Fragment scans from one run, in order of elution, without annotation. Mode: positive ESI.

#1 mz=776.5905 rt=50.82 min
m/z: 184.121; 184.891; 387.468; 390.425; 510.449; 522.661; 577.726; 584.788; 589.773; 590.867; 591.774; 593.677; 635.718; 715.922; 716.851; 717.714; 718.784; 757.978; 758.872; 759.914
Int.: 9999; 527; 542; 1373; 491; 362; 1498; 400; 435; 537; 3034; 918; 593; 357; 1291; 5932; 5058; 358; 2436; 749

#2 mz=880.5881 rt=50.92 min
m/z: 183.155; 302.235; 305.106; 359.120; 391.271; 459.081; 505.700; 570.626; 571.604; 590.532; 591.688; 628.910; 639.639; 746.262; 771.000; 790.993; 795.252; 799.696; 844.813; 856.873; 861.680; 863.138
Int.: 2309; 1870; 2077; 2593; 2759; 1911; 2207; 3215; 2284; 1714; 2372; 3559; 2044; 1721; 3681; 1998; 3545; 2649; 1836; 2339; 3737; 9999

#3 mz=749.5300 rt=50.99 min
m/z: 184.073; 185.077; 186.078; 403.400; 549.314; 564.508; 605.379; 749.524
Int.: 9999; 2079; 459; 450; 472; 345; 662; 1323

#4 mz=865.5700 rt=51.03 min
m/z: 283.347; 501.348; 541.636; 577.642; 599.778; 604.739; 605.814; 608.644; 629.816; 725.876; 752.984; 753.902; 768.058; 806.795; 807.818; 819.788; 833.871; 835.789; 847.144; 847.921; 848.916; 856.757
Int.: 486; 740; 366; 484; 322; 570; 839; 355; 341; 314; 493; 425; 506; 446; 801; 334; 9999; 329; 420; 1999; 971; 399

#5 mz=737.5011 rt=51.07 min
m/z: 184.073; 185.077; 513.553; 549.317; 552.498; 605.377; 639.442; 661.437
Int.: 9999; 1116; 304; 355; 380; 668; 2519; 929

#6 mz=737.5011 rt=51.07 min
m/z: 184.137; 186.065; 227.276; 481.359; 551.850; 552.712; 578.725; 596.802; 624.752; 625.745; 639.663; 650.557; 677.802; 678.813; 679.672; 680.763; 691.743; 718.975; 719.776; 720.753
Int.: 3942; 428; 318; 353; 557; 6367; 328; 1049; 948; 1357; 5322; 413; 919; 987; 9999; 417; 742; 923; 2112; 1000

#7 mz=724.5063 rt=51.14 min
m/z: 184.073; 493.250; 495.265; 549.312; 551.328; 605.375; 607.392; 661.438
Int.: 582; 1053; 757; 6664; 787; 9999; 308; 5468

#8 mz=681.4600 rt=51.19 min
m/z: 475.261; 494.253; 495.258; 496.270; 497.270; 549.311; 550.316; 551.319; 553.336; 605.371; 606.378; 607.381; 663.445
Int.: 369; 703; 1186; 523; 676; 609; 2949; 7128; 726; 302; 2054; 9999; 4436

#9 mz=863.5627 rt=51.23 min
m/z: 517.568; 520.982; 577.975; 581.530; 603.821; 629.842; 678.928; 679.718; 682.584; 701.917; 731.867; 732.865; 751.187; 778.896; 805.922; 819.019; 831.771; 840.717; 842.572; 845.339; 846.017; 846.847
Int.: 728; 682; 1118; 698; 9999; 877; 1061; 867; 1140; 1049; 826; 1495; 673; 757; 894; 668; 1428; 751; 568; 1200; 3916; 1440

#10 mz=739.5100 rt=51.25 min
m/z: 597.675; 598.718; 641.676; 680.749; 681.755; 721.863; 722.588
Int.: 981; 9999; 597; 1105; 917; 911; 3711

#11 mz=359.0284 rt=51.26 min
m/z: 97.127; 111.153; 118.997; 127.123; 135.964; 155.180; 164.052; 165.028; 185.107; 216.169; 237.257; 244.236; 275.254; 289.754; 297.352; 298.776; 316.334; 317.273; 327.329; 337.814; 341.367; 343.137
Int.: 704; 745; 348; 656; 462; 368; 839; 773; 614; 457; 416; 455; 1545; 433; 696; 1756; 1418; 1723; 1280; 428; 9999; 1137

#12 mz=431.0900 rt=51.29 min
m/z: 149.045; 150.044; 151.042; 167.056; 169.052; 225.043; 326.985; 341.019; 342.019; 343.016; 344.994; 359.029; 360.029; 361.026; 431.087
Int.: 2827; 360; 1067; 1112; 385; 514; 522; 643; 607; 4152; 310; 1953; 1462; 9999; 781

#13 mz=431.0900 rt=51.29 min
m/z: 341.160; 342.173; 343.185
Int.: 1643; 1300; 9999

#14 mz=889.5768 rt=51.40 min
m/z: 340.950; 581.565; 603.835; 604.747; 607.678; 628.046; 628.926; 629.771; 756.976; 757.997; 758.866; 803.081; 829.953; 831.938; 853.795; 857.900; 871.966; 877.846; 881.230
Int.: 305; 1466; 1941; 323; 791; 459; 1384; 9999; 541; 1633; 6171; 344; 352; 431; 682; 2563; 2683; 467; 662

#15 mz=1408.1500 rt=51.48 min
m/z: 703.820; 704.792; 705.777; 717.846; 718.828; 886.911; 887.902; 888.904
Int.: 8764; 9999; 2416; 435; 528; 5571; 7651; 2461

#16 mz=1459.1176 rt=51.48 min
m/z: 703.790; 717.942; 756.804; 770.899; 939.857
Int.: 5034; 352; 7714; 790; 9999

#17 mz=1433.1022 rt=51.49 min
m/z: 703.747; 717.720; 730.714; 744.765; 913.816
Int.: 5659; 380; 7773; 771; 9999

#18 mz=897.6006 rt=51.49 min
m/z: 256.305; 295.354; 338.215; 468.533; 523.625; 536.698; 598.612; 656.735; 662.882; 678.870; 682.877; 702.146; 703.918; 712.963; 756.798; 780.843; 838.995; 862.697; 866.019; 875.560; 879.913; 880.919
Int.: 2367; 2035; 1207; 986; 1251; 1107; 1148; 2025; 1288; 1540; 1964; 1998; 9862; 2104; 9999; 8075; 1006; 1600; 1665; 2284; 8232; 1518

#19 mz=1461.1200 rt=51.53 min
m/z: 703.801; 704.821; 705.818; 730.775; 756.802; 757.807; 758.786; 770.815; 771.822; 939.941; 940.908; 941.890
Int.: 3957; 4206; 1069; 444; 5034; 7192; 1764; 663; 773; 6625; 9999; 3137

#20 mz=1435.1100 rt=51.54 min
m/z: 703.791; 704.798; 705.770; 718.830; 730.745; 731.744; 732.748; 744.773; 745.773; 913.835; 914.859; 915.826
Int.: 4836; 5219; 1114; 426; 6318; 6689; 2145; 492; 767; 6616; 9999; 3325

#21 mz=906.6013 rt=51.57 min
m/z: 341.230; 429.387; 430.259; 515.578; 591.778; 601.741; 624.367; 627.923; 629.806; 647.092; 656.702; 665.126; 706.194; 712.781; 722.943; 727.295; 730.791; 815.980; 846.869; 848.887; 889.162; 889.835
Int.: 4665; 3911; 3442; 2905; 3037; 3352; 2356; 2492; 8774; 9999; 2986; 4228; 4367; 3737; 2383; 3217; 3366; 3027; 2793; 2391; 7143; 3420

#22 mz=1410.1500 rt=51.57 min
m/z: 125.000; 184.073; 185.077; 186.077
Int.: 556; 9999; 2236; 1189

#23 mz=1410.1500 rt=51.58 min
m/z: 703.790; 704.791; 705.786; 706.779; 707.823; 718.809; 719.819; 886.932; 887.904; 888.881; 889.854; 890.908
Int.: 4638; 9921; 9999; 5600; 765; 433; 507; 1610; 6562; 8788; 6586; 1194

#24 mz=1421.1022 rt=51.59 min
m/z: 703.777; 704.777; 718.000; 718.771; 719.743; 732.738; 733.858; 900.855; 901.850; 902.835
Int.: 6772; 2832; 888; 7851; 3942; 817; 587; 408; 9999; 6362

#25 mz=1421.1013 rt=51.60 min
m/z: 703.780; 717.770; 718.770; 732.811; 900.920; 901.870
Int.: 5937; 372; 7675; 805; 516; 9999

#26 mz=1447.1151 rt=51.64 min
m/z: 703.770; 744.750; 758.893; 927.844; 928.827
Int.: 5717; 7909; 637; 9999; 365

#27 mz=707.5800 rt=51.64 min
m/z: 184.073; 185.077; 186.078; 187.081
Int.: 9999; 4216; 4489; 1297

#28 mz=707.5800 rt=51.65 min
m/z: 184.165; 185.135; 186.115; 187.098; 688.778; 689.816
Int.: 9999; 4433; 4397; 1094; 2040; 966

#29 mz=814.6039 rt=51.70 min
m/z: 184.171; 627.803; 629.711; 630.734; 716.905; 756.893; 778.792; 796.927
Int.: 3933; 459; 9999; 322; 595; 1808; 499; 1677

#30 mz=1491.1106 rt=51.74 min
m/z: 703.831; 704.812; 705.819; 730.737; 731.879; 733.770; 734.851; 744.785; 747.933; 756.830; 757.759; 758.840; 760.827; 770.842; 786.853; 787.925; 788.919; 969.976; 970.949; 972.063; 1304.914; 1473.598
Int.: 8295; 5478; 1581; 1031; 1111; 1273; 1460; 1617; 1616; 1722; 1042; 1212; 1893; 951; 3808; 9242; 9882; 4218; 9999; 7548; 1159; 2624

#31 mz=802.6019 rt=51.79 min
m/z: 184.117; 444.386; 445.470; 503.558; 504.568; 547.745; 603.720; 604.748; 617.745; 619.766; 661.900; 683.697; 715.710; 742.876; 743.706; 744.786; 779.937; 784.898; 786.014; 792.406
Int.: 5502; 926; 870; 549; 1115; 343; 9999; 524; 2863; 1150; 514; 1562; 465; 930; 6791; 1209; 345; 3723; 644; 342

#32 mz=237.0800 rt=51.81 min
m/z: 116.968; 134.979; 152.989; 195.036
Int.: 9999; 1005; 336; 7519

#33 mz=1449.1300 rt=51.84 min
m/z: 703.817; 704.824; 705.808; 717.906; 718.873; 719.887; 730.752; 731.757; 744.769; 745.795; 746.798; 758.895; 759.886; 927.911; 928.911; 929.881
Int.: 3825; 4406; 1257; 337; 1326; 669; 1182; 629; 5507; 7392; 2408; 564; 663; 6230; 9999; 3488

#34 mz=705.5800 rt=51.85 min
m/z: 184.073; 185.077; 186.077
Int.: 9999; 2563; 1093

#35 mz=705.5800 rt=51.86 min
m/z: 184.120; 185.140; 186.137; 686.915; 687.750
Int.: 9999; 3066; 1068; 310; 1645

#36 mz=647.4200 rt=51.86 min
m/z: 479.235; 535.297; 591.360; 647.422
Int.: 843; 6396; 9999; 7055

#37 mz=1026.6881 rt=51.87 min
m/z: 522.704; 540.715; 702.135; 702.783; 864.807
Int.: 2092; 9999; 359; 1941; 4050

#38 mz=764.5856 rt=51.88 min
m/z: 184.219; 578.718; 579.717; 580.713; 582.688; 603.831; 604.774; 624.781; 667.751; 706.831; 707.746
Int.: 328; 3303; 2221; 8959; 474; 319; 339; 875; 774; 813; 9999

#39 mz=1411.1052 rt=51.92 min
m/z: 703.861; 704.860; 705.830; 706.727; 707.714; 708.817; 720.752; 889.812; 890.877; 891.856; 1353.400
Int.: 438; 674; 810; 9999; 995; 594; 1338; 973; 1104; 980; 344

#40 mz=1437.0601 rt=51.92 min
m/z: 706.743; 707.761; 720.772; 721.760; 730.749; 731.784; 744.780; 745.843; 889.876; 913.861; 914.957; 1377.344; 1378.461
Int.: 9535; 3383; 1295; 414; 9999; 4030; 1290; 679; 463; 596; 356; 312; 486

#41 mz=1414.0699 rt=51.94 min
m/z: 706.780; 707.750; 708.741; 720.786; 721.789; 722.756; 889.831; 890.865; 1354.329
Int.: 9252; 9999; 2268; 1394; 1756; 386; 509; 728; 407

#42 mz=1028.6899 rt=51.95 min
m/z: 285.331; 522.757; 523.782; 524.656; 540.791; 541.712; 542.818; 543.433; 702.884; 703.799; 704.773; 865.854; 866.859; 878.308; 994.174; 1010.409; 1011.128; 1012.098
Int.: 328; 1748; 1560; 1009; 5414; 6908; 9999; 409; 630; 2480; 3508; 2357; 6572; 411; 313; 647; 1224; 420

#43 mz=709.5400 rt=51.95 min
m/z: 184.073; 185.077; 186.078
Int.: 9999; 3164; 2253

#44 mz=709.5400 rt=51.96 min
m/z: 184.176; 185.128; 186.126
Int.: 9999; 3435; 1588

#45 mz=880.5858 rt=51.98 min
m/z: 255.286; 441.958; 452.801; 471.713; 502.768; 557.033; 583.749; 587.520; 601.695; 611.889; 614.760; 631.849; 646.954; 767.890; 789.760; 822.860; 834.134; 844.461; 848.978; 862.083; 863.106; 872.579
Int.: 2162; 1550; 1160; 1117; 1778; 6300; 1732; 1161; 2290; 1443; 3020; 2649; 1485; 2095; 2405; 2608; 1620; 1335; 1332; 1380; 9999; 1244

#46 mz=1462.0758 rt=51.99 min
m/z: 706.786; 707.784; 720.818; 721.887; 731.861; 756.818; 757.829; 770.831; 771.823; 889.948; 939.926; 941.004; 1403.419; 1404.493
Int.: 8715; 3393; 1167; 425; 438; 9999; 4409; 1407; 676; 387; 710; 433; 405; 442

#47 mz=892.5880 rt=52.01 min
m/z: 290.218; 373.448; 478.449; 603.874; 631.733; 632.860; 656.728; 705.951; 706.900; 708.004; 724.944; 761.965; 762.903; 764.666; 795.664; 807.932; 818.077; 857.994; 860.873; 873.653; 874.895; 876.013
Int.: 1395; 875; 936; 938; 918; 1739; 1006; 1399; 4072; 2629; 1088; 2566; 883; 1139; 1024; 1299; 1095; 1141; 9999; 1219; 6518; 2810

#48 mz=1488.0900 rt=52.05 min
m/z: 706.742; 707.846; 720.827; 730.784; 731.788; 756.736; 757.806; 781.911; 782.795; 783.856; 796.829; 889.839; 965.902; 1429.402
Int.: 8256; 316; 1174; 669; 716; 887; 831; 398; 9999; 326; 1244; 640; 522; 500

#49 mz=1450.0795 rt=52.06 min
m/z: 706.713; 707.750; 720.777; 721.761; 744.737; 745.739; 758.784; 759.778; 889.872; 927.836; 928.893; 1391.564
Int.: 9355; 3327; 1190; 482; 9999; 4108; 1283; 609; 658; 596; 329; 409

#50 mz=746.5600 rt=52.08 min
m/z: 184.170; 185.149; 186.148; 686.563; 687.648; 728.856
Int.: 9999; 2470; 789; 980; 2815; 302

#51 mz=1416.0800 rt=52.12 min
m/z: 125.000; 184.073; 185.077; 186.078
Int.: 373; 9999; 2085; 1079

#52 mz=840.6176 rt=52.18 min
m/z: 184.148; 309.326; 560.632; 653.891; 654.880; 655.795; 706.867; 707.851; 708.765; 709.753; 743.002; 781.889; 782.937; 808.932; 822.900; 823.890
Int.: 1889; 4543; 528; 751; 1709; 9999; 826; 3513; 3078; 5439; 355; 393; 1271; 704; 2278; 531

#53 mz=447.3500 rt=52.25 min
m/z: 99.106; 141.130; 149.069; 289.271; 307.258; 389.427; 429.441; 430.469; 431.213
Int.: 1775; 7778; 606; 9999; 4077; 370; 2710; 533; 3589

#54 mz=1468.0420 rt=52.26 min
m/z: 706.861; 707.775; 708.810; 709.772; 720.856; 721.811; 758.993; 759.817; 760.925; 761.863; 762.863; 774.884; 775.886; 776.989; 791.926; 890.005; 943.903; 945.063; 946.076; 1116.364; 1408.599; 1409.543
Int.: 7734; 5000; 1352; 468; 606; 1045; 499; 1100; 5629; 7358; 9999; 950; 1240; 990; 317; 756; 303; 322; 695; 499; 746; 784

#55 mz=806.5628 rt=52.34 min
m/z: 184.107; 185.069; 621.741; 623.662; 719.667; 746.738; 747.691; 788.796; 789.833
Int.: 9999; 400; 591; 360; 1651; 866; 1697; 777; 339

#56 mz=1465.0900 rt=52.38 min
m/z: 706.757; 707.785; 708.780; 709.751; 720.790; 721.757; 722.783; 732.794; 733.907; 756.789; 757.793; 758.791; 759.768; 770.852; 771.819; 772.825; 890.868; 940.024; 940.929; 941.881; 1405.413; 1406.417
Int.: 6020; 8461; 4904; 1047; 887; 1571; 994; 939; 418; 4572; 9999; 8031; 1503; 673; 1512; 1197; 527; 373; 534; 792; 956; 372

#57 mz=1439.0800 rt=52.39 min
m/z: 706.739; 707.742; 708.732; 720.771; 721.817; 730.758; 731.828; 732.785; 733.779; 746.875; 747.795; 889.794; 890.897; 915.836; 1379.406; 1380.478
Int.: 8798; 4350; 940; 1471; 612; 766; 1804; 9999; 3637; 1428; 574; 518; 300; 674; 519; 315

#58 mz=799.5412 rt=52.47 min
m/z: 459.441; 460.049; 461.473; 781.771
Int.: 9999; 846; 8861; 1162

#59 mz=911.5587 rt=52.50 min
m/z: 283.134; 283.994; 629.760; 650.774; 651.743; 669.771
Int.: 5141; 306; 2656; 668; 9999; 625

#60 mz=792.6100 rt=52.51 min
m/z: 95.085; 104.107; 125.000; 135.092; 184.073; 185.077; 186.078; 233.068; 234.072
Int.: 567; 399; 715; 443; 9999; 1306; 460; 4751; 1006

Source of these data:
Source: Homo sapiens
Instrument: LTQ Orbitrap Velos
Method: lipidomics LC-MS/MS positive mode, HSS T3 column, LTQ Orbitrap Velos
Time: 0 h
Material: primary human airway epithelial cells
Treatment: icMERS-CoV infection
Study: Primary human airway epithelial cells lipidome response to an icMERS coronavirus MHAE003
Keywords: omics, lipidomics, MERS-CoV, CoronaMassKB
